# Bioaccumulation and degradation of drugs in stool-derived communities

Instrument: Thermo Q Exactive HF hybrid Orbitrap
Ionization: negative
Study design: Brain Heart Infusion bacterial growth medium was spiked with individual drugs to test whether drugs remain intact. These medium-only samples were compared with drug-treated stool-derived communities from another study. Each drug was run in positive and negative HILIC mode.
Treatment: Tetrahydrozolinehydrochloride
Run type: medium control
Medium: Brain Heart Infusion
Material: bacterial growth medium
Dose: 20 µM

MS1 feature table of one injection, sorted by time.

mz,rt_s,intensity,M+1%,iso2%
115.920,20,1.1e6,-,-
187.941,20,8.5e5,-,-
173.926,20,7.9e5,-,-
299.919,20,7.9e5,9,-
232.931,20,4.6e5,16,-
362.876,20,3.9e5,34,-
218.929,20,3.2e5,-,-
150.941,20,2.6e5,-,-
221.903,20,2.5e5,-,-
117.928,20,2.2e5,-,-
229.937,20,2.0e5,-,-
163.897,20,2.0e5,-,-
129.936,20,2.0e5,-,-
140.912,20,1.9e5,-,-
207.931,20,1.3e5,-,-
257.035,21,1.5e6,8,14
144.923,21,5.2e5,-,-
231.033,21,2.9e5,-,-
240.911,21,2.4e5,-,-
277.021,21,1.3e5,-,-
170.870,21,1.3e5,-,-
192.928,21,1.2e5,-,-
203.002,21,6.8e5,-,-
258.916,21,3.3e5,-,-
282.959,21,2.4e5,-,-
140.985,21,1.5e5,-,-
587.383,22,2.7e5,-,-
180.899,22,2.6e5,-,-
135.970,22,2.5e5,-,-
188.986,22,2.4e5,-,-
180.973,22,1.6e5,-,-
220.147,22,4.5e5,-,-
180.030,22,3.8e5,-,-
233.154,22,3.1e5,-,-
567.392,23,4.2e5,37,-
365.216,23,3.0e5,-,-
381.211,23,2.4e5,-,-
583.387,23,1.3e5,-,-
239.129,23,2.8e5,-,-
96.959,23,2.4e5,-,-
154.062,23,1.3e5,-,-
547.017,24,3.8e5,-,-
545.019,24,2.0e5,-,-
498.230,24,1.6e5,-,-
265.148,24,1.5e5,-,-
375.276,24,1.5e6,20,-
403.307,24,1.3e6,26,-
118.050,24,6.7e5,-,-
365.247,24,5.7e5,19,-
387.115,24,5.6e5,-,-
104.034,24,5.0e5,-,-
173.104,24,4.7e5,-,-
179.056,24,4.4e5,-,-
141.045,24,3.6e5,-,-
196.007,24,3.4e5,-,-
311.169,24,1.8e5,-,-
194.118,25,8.7e5,-,-
290.119,25,7.0e5,-,-
293.176,25,6.0e5,-,-
118.029,25,4.5e5,-,-
186.056,25,3.4e5,-,-
309.171,25,3.1e5,-,-
253.145,25,3.1e5,-,-
128.959,25,1.8e5,-,-
202.051,25,1.3e5,-,-
180.066,25,1.2e6,-,-
214.087,25,8.2e5,-,-
121.053,25,7.9e5,-,-
135.044,25,7.3e5,-,-
228.103,25,6.7e5,-,-
276.124,25,6.4e5,-,-
198.150,25,6.2e5,-,-
184.134,25,5.9e5,-,-
166.087,25,4.9e5,-,-
273.017,25,4.8e5,-,-
305.023,25,3.0e5,-,-
259.001,25,2.8e5,-,-
291.008,25,2.7e5,-,-
333.018,25,2.4e5,-,-
287.033,25,2.3e5,-,-
206.082,25,2.0e5,-,-
319.039,25,1.9e5,-,-
323.014,25,1.8e5,-,-
367.231,25,1.7e5,-,-
365.024,25,1.4e5,-,-
164.035,25,1.3e6,-,-
123.008,25,1.2e6,-,-
277.184,25,1.1e6,11,-
174.056,25,9.9e5,-,-
181.050,25,9.8e5,-,-
223.020,25,9.4e5,-,-
428.186,25,9.3e5,22,-
226.018,25,8.9e5,-,-
153.022,25,8.8e5,-,-
215.038,25,8.6e5,-,-
176.997,25,8.5e5,-,-
209.004,25,8.2e5,-,-
291.200,25,8.1e5,-,-
299.161,25,8.0e5,-,-
135.970,25,7.6e5,-,-
214.108,25,7.4e5,-,-
191.013,25,7.1e5,-,-
172.080,25,7.0e5,-,-
313.177,25,6.3e5,-,-
241.010,25,6.2e5,-,-
459.280,25,6.2e5,-,-
128.996,25,6.0e5,-,-
153.019,25,5.9e5,-,-
354.240,25,5.7e5,-,-
121.004,25,5.5e5,-,-
228.160,25,5.4e5,-,-
205.029,25,5.2e5,-,-
109.029,25,5.1e5,-,-
92.995,25,5.0e5,-,-
266.964,25,4.9e5,-,-
305.216,25,4.8e5,-,-
255.026,25,4.7e5,-,-
214.145,25,4.7e5,-,-
179.035,25,4.3e5,-,-
155.873,25,4.0e5,-,-
230.013,25,3.9e5,-,-
262.145,25,3.8e5,-,-
207.008,25,3.7e5,-,-
132.029,25,3.5e5,-,-
260.096,25,3.5e5,-,-
299.016,25,3.3e5,-,-
226.995,25,3.2e5,-,-
237.035,25,3.1e5,-,-
219.008,25,3.1e5,-,-
267.010,25,3.0e5,-,-
239.015,25,3.0e5,-,-
188.071,25,3.0e5,-,-
301.012,25,2.7e5,-,-
341.208,25,2.7e5,-,-
141.016,25,2.5e5,-,-
283.021,25,2.5e5,-,-
212.002,25,2.5e5,-,-
199.108,25,2.5e5,-,-
171.007,25,2.5e5,-,-
130.992,25,2.5e5,-,-
363.029,25,2.5e5,-,-
315.027,25,2.4e5,-,-
251.015,25,2.3e5,-,-
248.960,25,2.3e5,-,-
173.093,25,2.3e5,-,-
204.993,25,2.2e5,-,-
236.999,25,2.2e5,-,-
317.006,25,2.2e5,-,-
331.022,25,2.2e5,-,-
259.192,25,2.2e5,-,-
313.032,25,2.2e5,-,-
281.025,25,2.2e5,-,-
175.002,25,2.1e5,-,-
249.018,25,2.1e5,-,-
221.024,25,2.1e5,-,-
297.037,25,2.1e5,-,-
271.021,25,2.1e5,-,-
253.030,25,2.0e5,-,-
173.022,25,2.0e5,-,-
319.231,25,1.9e5,-,-
413.026,25,1.9e5,-,-
269.006,25,1.9e5,-,-
257.006,25,1.9e5,-,-
321.018,25,1.8e5,-,-
263.083,25,1.7e5,-,-
381.019,25,1.7e5,-,-
347.034,25,1.7e5,-,-
176.071,25,1.7e5,-,-
240.124,25,1.6e5,-,-
303.028,25,1.6e5,-,-
349.013,25,1.6e5,-,-
205.009,25,1.5e5,-,-
319.003,25,1.5e5,-,-
268.130,25,1.5e5,-,-
235.004,25,1.5e5,-,-
135.006,25,1.4e5,-,-
395.035,25,1.4e5,-,-
189.931,25,1.4e5,-,-
351.009,25,1.4e5,-,-
265.031,25,1.4e5,-,-
319.022,25,1.3e5,-,-
224.999,25,1.3e5,-,-
386.172,25,1.3e5,-,-
179.082,25,1.3e5,-,-
119.024,25,1.3e5,-,-
263.035,25,1.3e5,-,-
295.041,25,1.3e5,-,-
351.028,25,1.3e5,-,-
144.991,26,1.2e6,-,-
186.040,26,1.1e6,-,-
191.019,26,1.1e6,-,-
183.848,26,1.0e6,-,-
172.991,26,7.6e5,-,-
217.018,26,7.6e5,-,-
185.845,26,6.7e5,-,-
235.926,26,6.6e5,-,-
249.985,26,5.6e5,-,-
201.022,26,5.0e5,-,-
96.969,26,5.0e5,-,-
102.948,26,4.4e5,-,-
299.919,26,4.2e5,-,-
249.153,26,4.0e5,-,-
239.997,26,3.7e5,-,-
329.233,26,3.5e5,-,-
165.019,26,3.4e5,-,-
336.859,26,3.0e5,-,-
188.002,26,2.8e5,-,-
179.001,26,2.6e5,-,-
252.948,26,2.3e5,-,-
325.185,26,1.9e5,-,-
214.050,26,1.8e5,-,-
245.971,26,1.6e5,-,-
165.066,26,1.4e5,-,-
145.941,26,1.4e5,-,-
175.061,26,9.0e5,-,-
167.046,26,2.4e5,-,-
247.120,26,2.1e5,-,-
144.943,26,2.0e5,-,-
181.098,27,1.5e6,13,-
128.948,27,8.6e5,-,-
213.070,27,8.5e5,-,-
173.926,27,3.3e5,-,-
197.808,27,2.0e5,-,-
136.909,27,2.0e5,-,-
119.975,27,1.9e5,-,-
248.922,27,1.7e5,-,-
139.006,27,1.7e5,-,-
214.880,27,1.4e5,-,-
437.291,27,1.3e5,-,-
100.933,27,9.0e5,-,-
130.943,27,6.4e5,-,-
189.858,27,5.7e5,-,-
232.931,27,3.3e5,-,-
180.899,27,3.3e5,-,-
129.019,27,3.2e5,-,-
255.822,27,3.2e5,-,-
151.051,27,3.2e5,-,-
257.819,27,3.1e5,-,-
129.975,27,1.4e5,-,-
195.810,27,1.3e5,-,-
94.994,28,1.3e6,-,-
187.861,28,9.3e5,-,-
242.013,28,5.9e5,-,-
164.836,28,5.0e5,-,-
146.965,28,3.8e5,-,-
225.061,28,2.7e5,-,-
102.956,28,2.3e5,-,-
170.870,28,1.9e5,-,-
165.074,28,1.4e5,-,-
404.105,28,1.4e5,-,-
119.946,28,1.4e5,-,-
193.090,28,1.4e6,10,7
231.089,28,1.4e6,11,-
116.928,28,1.2e6,-,-
222.113,28,5.4e5,-,-
215.033,28,4.3e5,-,-
167.931,28,3.4e5,-,-
198.150,28,3.4e5,-,-
140.985,28,3.4e5,-,-
128.959,28,2.9e5,-,-
115.003,28,2.5e5,-,-
204.028,28,2.0e5,-,-
229.937,28,1.7e5,-,-
217.029,28,1.6e5,-,-
221.903,28,1.6e5,-,-
377.086,28,1.5e5,-,-
117.928,28,1.4e5,-,-
214.087,28,1.3e6,12,-
208.098,28,1.2e6,13,-
89.024,28,8.7e5,-,-
184.134,28,8.7e5,-,-
189.040,28,5.3e5,-,-
198.059,28,2.9e5,-,-
152.071,28,2.4e5,-,-
137.035,28,2.1e5,-,-
274.109,28,1.8e5,-,-
210.113,28,1.5e5,-,-
134.864,28,1.4e5,-,-
173.081,29,9.5e5,-,-
172.080,29,9.2e5,-,-
276.124,29,7.5e5,19,-
194.082,29,4.1e5,24,-
112.040,29,3.9e5,-,-
170.118,29,3.6e5,-,-
154.050,29,2.6e5,-,-
171.066,29,1.8e5,-,-
159.102,29,1.2e6,-,-
138.055,29,1.1e6,-,-
313.177,29,9.4e5,19,-
228.160,29,8.4e5,-,-
226.108,29,7.5e5,15,-
260.096,29,5.2e5,-,-
262.109,29,3.1e5,-,-
158.064,29,2.9e5,-,-
285.071,29,2.4e5,-,-
256.098,29,2.3e5,-,-
327.963,29,1.5e5,-,-
154.087,29,1.3e5,-,-
299.161,30,1.5e6,16,-
214.145,30,1.1e6,-,-
401.193,30,7.2e5,19,-
115.039,30,5.7e5,-,-
128.107,30,3.7e5,-,-
182.118,30,3.0e5,-,-
300.018,30,3.0e5,-,-
258.051,30,2.6e5,-,-
206.064,30,2.5e5,-,-
380.156,30,2.4e5,-,-
423.176,30,2.2e5,-,-
325.966,30,2.1e5,-,-
186.041,30,2.0e5,-,-
157.086,30,1.7e5,-,-
169.050,30,1.7e5,-,-
233.043,30,1.7e5,-,-
295.015,30,1.4e5,-,-
226.054,30,1.4e5,-,-
201.090,30,1.3e5,-,-
306.036,30,1.3e5,-,-
335.138,30,1.3e5,-,-
268.080,30,9.9e5,11,-
212.093,30,5.1e5,-,-
341.021,30,5.1e5,14,-
283.076,30,4.2e5,-,-
387.178,30,3.0e5,-,-
248.093,30,2.7e5,-,-
332.135,30,2.3e5,-,-
168.102,30,2.2e5,-,-
500.262,30,2.2e5,-,-
353.101,30,2.1e5,-,-
242.082,30,2.0e5,-,-
237.124,30,1.7e5,-,-
336.068,30,1.5e5,-,-
435.177,30,1.5e5,-,-
301.031,30,1.3e5,-,-
239.140,30,1.2e6,14,-
157.106,30,8.6e5,-,-
190.087,30,7.5e5,-,-
262.145,30,6.3e5,18,-
145.086,30,4.8e5,-,-
255.129,30,4.0e5,-,-
178.050,30,3.3e5,-,-
138.027,30,3.1e5,-,-
269.060,30,2.2e5,-,-
216.088,30,2.1e5,-,-
347.162,30,1.4e5,-,-
114.092,30,1.3e5,-,-
250.120,30,1.3e5,-,-
162.055,31,9.8e5,-,-
285.146,31,8.7e5,19,-
156.012,31,7.3e5,-,-
401.229,31,6.2e5,21,-
153.022,31,4.7e5,-,-
268.117,31,3.1e5,-,-
248.129,31,2.6e5,-,-
138.019,31,2.6e5,-,-
239.997,31,2.0e5,-,-
236.105,31,2.0e5,-,-
314.122,31,1.8e5,-,-
435.214,31,1.8e5,-,-
179.001,31,1.6e5,-,-
341.135,31,1.6e5,-,-
172.061,31,1.2e6,-,-
197.045,31,8.4e5,-,-
199.058,31,4.6e5,-,-
244.098,31,4.4e5,-,-
387.214,31,3.5e5,-,-
345.047,31,3.1e5,-,-
194.996,31,3.0e5,-,-
231.160,31,2.3e5,-,-
256.119,31,2.2e5,-,-
269.187,31,1.9e5,-,-
201.113,31,1.6e5,-,-
333.146,31,1.4e5,-,-
343.049,32,9.7e5,-,-
128.948,32,8.1e5,-,-
157.050,32,4.6e5,-,-
139.003,32,4.0e5,-,-
391.034,32,3.5e5,-,-
259.191,32,3.5e5,-,-
370.068,32,2.9e5,-,-
119.975,32,2.2e5,-,-
435.032,32,1.9e5,-,-
181.061,32,1.9e5,-,-
127.951,32,1.6e5,-,-
213.994,32,1.6e5,-,-
255.135,32,1.5e5,-,-
162.982,32,1.3e5,-,-
187.097,32,1.4e6,-,-
152.035,32,5.2e5,-,-
93.034,32,4.7e5,-,-
230.082,32,4.4e5,-,-
267.135,32,2.1e5,-,-
292.119,32,1.8e5,-,-
232.101,32,1.8e5,-,-
396.214,32,1.8e5,-,-
354.240,33,7.4e5,22,-
110.024,33,5.7e5,-,-
255.171,33,5.0e5,-,-
214.072,33,5.0e5,-,-
177.040,33,4.0e5,-,-
